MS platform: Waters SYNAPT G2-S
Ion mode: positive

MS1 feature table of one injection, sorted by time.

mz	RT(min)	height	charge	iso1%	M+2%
526.430	15.40	1.2e2	-	-	-
731.132	15.42	2.6e2	-	-	-
335.339	15.42	2.2e2	-	-	-
209.153	15.42	1.8e2	-	-	-
705.135	15.42	1.6e2	-	-	-
625.309	15.42	1.4e2	-	-	-
762.221	15.44	1.6e2	-	-	-
659.482	15.44	1.6e2	-	-	-
663.449	15.45	1.9e2	-	-	-
241.271	15.47	3.7e2	-	-	-
170.129	15.47	1.6e2	-	-	-
688.190	15.47	1.6e2	-	-	-
189.113	15.47	1.3e2	-	-	-
327.380	15.47	1.3e2	-	-	-
752.231	15.49	2.7e2	-	-	-
139.915	15.49	1.6e2	-	-	-
460.474	15.50	1.6e2	-	-	-
187.126	15.50	1.5e2	-	-	-
488.507	15.50	1.2e2	-	-	-
326.378	15.52	4.0e2	-	-	-
711.207	15.52	3.8e2	-	-	-
280.094	15.52	1.7e2	-	-	-
212.234	15.52	1.6e2	-	-	-
753.225	15.52	1.3e2	-	-	-
286.336	15.52	1.2e2	-	-	-
429.234	15.56	1.4e2	-	-	-
281.088	15.56	1.2e2	-	-	-
166.098	15.56	1.2e2	-	-	-
169.133	15.57	3.3e2	-	-	-
799.243	15.57	2.7e2	1	66	-
399.249	15.57	2.3e2	-	-	-
355.071	15.57	2.1e2	-	-	-
780.145	15.57	2.0e2	-	-	-
209.168	15.57	1.8e2	-	-	-
146.165	15.57	1.4e2	-	-	-
376.356	15.57	1.2e2	-	-	-
761.213	15.59	4.3e2	-	-	-
310.200	15.59	1.8e2	-	-	-
415.034	15.59	1.6e2	-	-	-
213.111	15.59	1.4e2	-	-	-
570.595	15.62	2.2e2	-	-	-
199.183	15.62	1.4e2	-	-	-
681.489	15.62	1.4e2	-	-	-
516.535	15.62	1.3e2	-	-	-
687.187	15.64	3.5e2	-	-	-
143.030	15.64	3.4e2	-	-	-
281.049	15.64	2.2e2	-	-	-
615.446	15.64	2.1e2	-	-	-
762.227	15.64	1.8e2	-	-	-
212.237	15.65	3.5e2	-	-	-
332.952	15.65	2.0e2	-	-	-
341.016	15.65	1.4e2	-	-	-
752.234	15.67	3.3e2	-	-	-
144.032	15.67	1.5e2	-	-	-
167.154	15.67	1.3e2	-	-	-
242.282	15.67	1.3e2	-	-	-
112.896	15.69	1.8e2	-	-	-
401.213	15.69	1.2e2	-	-	-
459.479	15.70	2.4e2	-	-	-
613.185	15.70	2.3e2	-	-	-
538.161	15.70	1.5e2	-	-	-
269.303	15.70	1.5e2	-	-	-
368.424	15.72	1.3e2	-	-	-
346.308	15.74	2.4e2	-	-	-
359.241	15.74	1.8e2	-	-	-
612.167	15.74	1.6e2	-	-	-
836.226	15.74	1.4e2	-	-	-
126.022	15.74	1.3e2	-	-	-
139.915	15.74	1.2e2	-	-	-
753.231	15.76	2.0e2	-	-	-
209.153	15.77	2.4e2	-	-	-
836.237	15.77	2.2e2	-	-	-
114.894	15.77	1.2e2	-	-	-
781.151	15.79	2.2e2	-	-	-
706.127	15.79	1.6e2	1	54	-
542.564	15.79	1.4e2	-	-	-
711.202	15.82	3.0e2	-	-	-
751.237	15.84	2.8e2	-	-	-
277.103	15.84	1.5e2	-	-	-
209.173	15.84	1.3e2	-	-	-
681.990	15.84	1.2e2	-	-	-
143.032	15.86	3.5e2	-	-	-
536.168	15.86	3.0e2	-	-	-
705.127	15.86	2.9e2	-	-	-
613.179	15.86	2.3e2	-	-	-
144.927	15.86	1.5e2	-	-	-
593.434	15.86	1.3e2	-	-	-
800.244	15.89	3.8e2	-	-	-
614.181	15.89	2.0e2	-	-	-
663.451	15.89	1.8e2	-	-	-
198.158	15.89	1.7e2	-	-	-
175.133	15.90	3.0e2	-	-	-
550.621	15.92	4.1e2	-	-	-
230.248	15.92	1.8e2	-	-	-
101.008	15.92	1.5e2	-	-	-
376.353	15.92	1.4e2	-	-	-
160.901	15.94	3.9e2	-	-	-
359.236	15.94	1.5e2	-	-	-
182.189	15.96	2.6e2	-	-	-
694.179	15.96	1.9e2	-	-	-
526.424	15.96	1.2e2	-	-	-
835.237	15.97	2.4e2	-	-	-
189.112	15.97	1.7e2	-	-	-
213.239	15.97	1.3e2	-	-	-
687.204	15.99	3.5e2	-	-	-
181.170	15.99	3.0e2	-	-	-
537.159	15.99	2.1e2	-	-	-
258.275	15.99	2.0e2	-	-	-
612.170	15.99	2.0e2	-	-	-
133.065	15.99	1.7e2	-	-	-
107.061	15.99	1.4e2	-	-	-
780.146	16.01	2.7e2	-	-	-
149.024	16.01	2.7e2	-	-	-
139.915	16.01	2.7e2	-	-	-
538.165	16.01	1.4e2	-	-	-
144.033	16.01	1.2e2	-	-	-
178.873	16.04	2.8e2	-	-	-
187.125	16.04	1.6e2	-	-	-
731.133	16.06	2.5e2	-	-	-
762.215	16.06	2.5e2	-	-	-
165.113	16.06	2.5e2	-	-	-
346.312	16.06	1.3e2	-	-	-
129.102	16.06	1.3e2	-	-	-
488.508	16.06	1.2e2	-	-	-
800.251	16.08	3.2e2	-	-	-
103.076	16.08	2.1e2	-	-	-
551.633	16.08	1.9e2	-	-	-
706.134	16.08	1.5e2	-	-	-
346.307	16.09	2.1e2	-	-	-
213.113	16.09	1.7e2	-	-	-
148.087	16.09	1.6e2	-	-	-
429.238	16.11	2.2e2	-	-	-
335.336	16.11	1.5e2	-	-	-
230.140	16.13	4.0e2	-	-	-
194.150	16.13	1.4e2	-	-	-
536.171	16.13	1.3e2	-	-	-
332.355	16.16	1.5e2	-	-	-
332.306	16.16	1.4e2	-	-	-
721.501	16.16	1.3e2	-	-	-
241.273	16.17	3.2e2	-	-	-
258.280	16.17	2.4e2	-	-	-
615.450	16.17	1.5e2	-	-	-
177.113	16.17	1.3e2	-	-	-
611.193	16.19	2.7e2	-	-	-
781.138	16.19	1.4e2	-	-	-
487.504	16.21	4.2e2	-	-	-
705.125	16.21	3.5e2	-	-	-
711.209	16.21	3.2e2	-	-	-
707.133	16.21	2.0e2	-	-	-
210.186	16.21	1.5e2	-	-	-
194.153	16.22	4.0e2	-	-	-
711.201	16.22	3.8e2	-	-	-
688.195	16.22	1.9e2	-	-	-
399.249	16.22	1.8e2	-	-	-
125.024	16.24	3.0e2	-	-	-
779.145	16.24	2.3e2	-	-	-
752.232	16.26	3.5e2	-	-	-
199.180	16.28	3.7e2	-	-	-
800.245	16.28	3.6e2	1	68	54
217.105	16.28	1.8e2	-	-	-
762.209	16.29	2.8e2	1	31	-
487.510	16.29	2.5e2	-	-	-
487.500	16.31	3.7e2	-	-	-
171.149	16.31	2.6e2	-	-	-
538.159	16.31	1.8e2	-	-	-
129.139	16.31	1.7e2	-	-	-
693.169	16.33	2.3e2	-	-	-
230.247	16.33	2.2e2	-	-	-
143.036	16.34	1.8e2	-	-	-
761.216	16.36	2.8e2	-	-	-
209.153	16.36	2.2e2	-	-	-
800.247	16.38	3.1e2	-	-	-
388.387	16.38	2.3e2	-	-	-
247.166	16.38	1.7e2	-	-	-
613.179	16.38	1.6e2	-	-	-
181.169	16.40	1.9e2	-	-	-
368.424	16.40	1.9e2	-	-	-
310.202	16.40	1.8e2	-	-	-
351.099	16.40	1.5e2	-	-	-
281.051	16.40	1.4e2	-	-	-
835.244	16.42	1.2e2	-	-	-
376.356	16.44	2.1e2	-	-	-
144.927	16.44	1.7e2	-	-	-
213.113	16.44	1.4e2	-	-	-
715.157	16.44	1.4e2	-	-	-
388.392	16.46	3.1e2	-	-	-
551.624	16.46	1.9e2	-	-	-
139.915	16.46	1.8e2	-	-	-
835.229	16.46	1.8e2	1	67	-
799.258	16.46	1.8e2	-	-	-
199.180	16.46	1.6e2	-	-	-
348.325	16.48	3.1e2	-	-	-
226.179	16.48	2.6e2	-	-	-
179.035	16.48	2.2e2	-	-	-
688.197	16.48	1.9e2	-	-	-
439.168	16.48	1.5e2	-	-	-
326.374	16.49	2.8e2	-	-	-
832.245	16.49	2.5e2	-	-	-
258.279	16.49	2.2e2	-	-	-
705.135	16.49	2.2e2	-	-	-
187.125	16.49	2.0e2	-	-	-
144.102	16.49	1.4e2	-	-	-
376.214	16.49	1.3e2	-	-	-
111.092	16.51	3.5e2	-	-	-
753.219	16.51	1.4e2	-	-	-
705.125	16.53	2.6e2	-	-	-
612.187	16.53	2.2e2	-	-	-
217.104	16.53	1.9e2	-	-	-
355.069	16.53	1.3e2	-	-	-
170.128	16.54	3.4e2	-	-	-
230.140	16.54	2.2e2	-	-	-
781.148	16.54	1.8e2	-	-	-
399.250	16.54	1.7e2	-	-	-
637.462	16.54	1.4e2	-	-	-
143.036	16.56	3.5e2	-	-	-
551.631	16.56	3.1e2	-	-	-
230.138	16.56	2.7e2	-	-	-
125.107	16.56	1.4e2	-	-	-
614.481	16.56	1.4e2	-	-	-
212.237	16.58	4.2e2	-	-	-
536.158	16.58	3.8e2	1	53	-
801.244	16.58	3.7e2	1	55	-
271.163	16.58	1.4e2	-	-	-
240.232	16.58	1.4e2	-	-	-
230.246	16.60	2.1e2	-	-	-
429.239	16.60	2.0e2	-	-	-
143.039	16.60	1.7e2	-	-	-
460.476	16.60	1.6e2	-	-	-
120.982	16.60	1.5e2	-	-	-
233.081	16.60	1.5e2	-	-	-
801.235	16.61	2.8e2	1	73	-
286.339	16.61	1.8e2	-	-	-
174.090	16.63	1.7e2	-	-	-
160.045	16.63	1.2e2	-	-	-
614.178	16.65	1.5e2	-	-	-
487.504	16.66	3.4e2	-	-	-
133.063	16.66	3.2e2	-	-	-
281.049	16.66	2.5e2	-	-	-
705.126	16.71	3.1e2	-	-	-
693.179	16.73	2.8e2	-	-	-
800.242	16.74	3.1e2	-	-	-
233.079	16.74	1.8e2	-	-	-
209.172	16.74	1.3e2	-	-	-
280.951	16.76	1.7e2	-	-	-
388.387	16.76	1.5e2	-	-	-
687.192	16.78	2.2e2	-	-	-
460.479	16.78	1.3e2	-	-	-
762.209	16.78	1.3e2	-	-	-
687.202	16.80	3.0e2	-	-	-
635.407	16.80	1.3e2	-	-	-
732.135	16.80	1.2e2	-	-	-
258.280	16.81	1.2e2	-	-	-
170.127	16.83	2.5e2	-	-	-
354.281	16.83	2.4e2	-	-	-
280.095	16.83	2.2e2	-	-	-
536.165	16.85	2.8e2	-	-	-
226.180	16.85	1.9e2	-	-	-
781.148	16.85	1.7e2	-	-	-
279.953	16.85	1.4e2	-	-	-
326.378	16.86	3.2e2	-	-	-
711.206	16.86	2.8e2	-	-	-
731.128	16.86	2.1e2	-	-	-
165.049	16.88	1.9e2	-	-	-
183.999	16.88	1.4e2	-	-	-
613.181	16.88	1.2e2	-	-	-
171.150	16.90	2.7e2	-	-	-
835.239	16.90	2.0e2	-	-	-
611.177	16.92	3.7e2	-	-	-
487.509	16.92	3.3e2	-	-	-
209.153	16.92	2.1e2	-	-	-
833.246	16.93	2.7e2	-	-	-
242.985	16.93	2.3e2	-	-	-
731.137	16.93	2.2e2	-	-	-
779.158	16.93	1.7e2	-	-	-
537.165	16.96	2.2e2	-	-	-
169.133	16.96	1.9e2	-	-	-
167.154	16.96	1.6e2	-	-	-
359.240	16.96	1.3e2	-	-	-
269.301	16.96	1.2e2	-	-	-
406.987	16.96	1.2e2	-	-	-
344.981	16.96	1.2e2	-	-	-
348.324	16.98	3.1e2	-	-	-
705.121	16.98	2.7e2	-	-	-
802.238	16.98	1.6e2	-	-	-
148.087	16.98	1.2e2	-	-	-
280.946	17.00	3.5e2	-	-	-
800.252	17.00	2.7e2	-	-	-
277.104	17.00	1.2e2	-	-	-
228.006	17.01	2.6e2	-	-	-
247.002	17.01	2.6e2	-	-	-
460.475	17.01	1.8e2	-	-	-
422.961	17.01	1.7e2	-	-	-
301.016	17.01	1.3e2	-	-	-
612.174	17.03	3.3e2	-	-	-
233.077	17.03	2.4e2	-	-	-
326.381	17.03	2.1e2	-	-	-
258.994	17.03	2.0e2	-	-	-
694.172	17.03	1.6e2	-	-	-
182.190	17.05	2.2e2	-	-	-
281.050	17.05	1.9e2	-	-	-
209.154	17.05	1.5e2	-	-	-
663.447	17.05	1.2e2	-	-	-
488.507	17.05	1.2e2	-	-	-
170.129	17.06	2.8e2	-	-	-
139.123	17.06	2.1e2	-	-	-
376.929	17.06	1.8e2	-	-	-
159.007	17.06	1.8e2	-	-	-
280.097	17.06	1.6e2	-	-	-
368.422	17.06	1.5e2	-	-	-
245.016	17.08	2.0e2	-	-	-
126.030	17.08	1.6e2	-	-	-
482.973	17.08	1.5e2	-	-	-
836.230	17.08	1.5e2	-	-	-
570.597	17.08	1.3e2	-	-	-
201.073	17.08	1.2e2	-	-	-
346.310	17.10	1.8e2	-	-	-
389.016	17.10	1.6e2	-	-	-
102.968	17.10	1.6e2	-	-	-
124.087	17.12	4.4e2	-	-	-
308.016	17.12	2.7e2	-	-	-
123.040	17.12	2.1e2	-	-	-
383.997	17.12	1.9e2	-	-	-
230.247	17.12	1.4e2	-	-	-
467.002	17.13	2.0e2	-	-	-
688.196	17.13	1.5e2	-	-	-
450.022	17.13	1.2e2	-	-	-
834.229	17.15	3.2e2	1	56	-
429.237	17.15	2.7e2	-	-	-
422.964	17.15	2.0e2	-	-	-
285.009	17.15	1.6e2	-	-	-
280.949	17.17	4.4e2	-	-	-
306.306	17.17	3.7e2	-	-	-
127.026	17.17	2.2e2	-	-	-
399.249	17.17	2.2e2	-	-	-
761.209	17.17	2.2e2	-	-	-
267.033	17.17	1.8e2	-	-	-
409.269	17.17	1.4e2	-	-	-
176.876	17.17	1.3e2	-	-	-
194.153	17.18	3.0e2	-	-	-
103.007	17.18	2.0e2	-	-	-
516.543	17.18	1.6e2	-	-	-
329.005	17.18	1.4e2	-	-	-
693.177	17.20	3.0e2	-	-	-
199.181	17.20	2.2e2	-	-	-
127.000	17.20	1.5e2	-	-	-
538.163	17.20	1.2e2	-	-	-
174.090	17.23	1.4e2	-	-	-
421.970	17.23	1.3e2	-	-	-
383.996	17.25	2.6e2	-	-	-
760.204	17.25	2.1e2	-	-	-
170.130	17.25	1.8e2	-	-	-
325.018	17.25	1.7e2	-	-	-
570.594	17.25	1.7e2	-	-	-
564.974	17.25	1.3e2	-	-	-
481.984	17.25	1.3e2	-	-	-
487.504	17.26	4.1e2	-	-	-
782.148	17.26	2.7e2	-	-	-
165.114	17.26	2.6e2	-	-	-
226.024	17.26	2.2e2	-	-	-
380.948	17.26	2.0e2	-	-	-
149.023	17.26	1.9e2	-	-	-
551.625	17.26	1.7e2	-	-	-
694.181	17.26	1.6e2	-	-	-
269.301	17.26	1.3e2	-	-	-
368.422	17.26	1.2e2	-	-	-
705.130	17.28	2.8e2	-	-	-
518.935	17.28	1.3e2	-	-	-
783.141	17.28	1.2e2	-	-	-
241.272	17.30	2.9e2	-	-	-
562.978	17.30	2.4e2	-	-	-
405.990	17.32	3.3e2	-	-	-
780.143	17.32	3.1e2	-	-	-
835.237	17.32	2.6e2	-	-	-
327.008	17.32	2.4e2	-	-	-
625.312	17.32	1.8e2	-	-	-
693.169	17.32	1.7e2	-	-	-
265.002	17.32	1.3e2	-	-	-
439.171	17.33	3.9e2	-	-	-
421.963	17.33	3.7e2	-	-	-
436.935	17.33	3.1e2	-	-	-
504.989	17.33	1.8e2	-	-	-
781.144	17.35	3.1e2	-	-	-
406.984	17.35	3.0e2	-	-	-
160.045	17.35	2.6e2	-	-	-
323.993	17.35	2.6e2	-	-	-
264.975	17.35	2.3e2	-	-	-
286.338	17.35	1.3e2	-	-	-
141.051	17.35	1.2e2	-	-	-
779.137	17.37	3.7e2	-	-	-
502.968	17.37	2.8e2	-	-	-
244.979	17.37	2.2e2	-	-	-
520.954	17.37	2.0e2	-	-	-
413.265	17.37	1.8e2	-	-	-
284.002	17.37	1.4e2	-	-	-
214.953	17.37	1.4e2	-	-	-
306.303	17.38	3.3e2	-	-	-
301.022	17.38	2.6e2	-	-	-
451.026	17.38	1.9e2	-	-	-
326.011	17.38	1.9e2	-	-	-
516.540	17.38	1.8e2	-	-	-
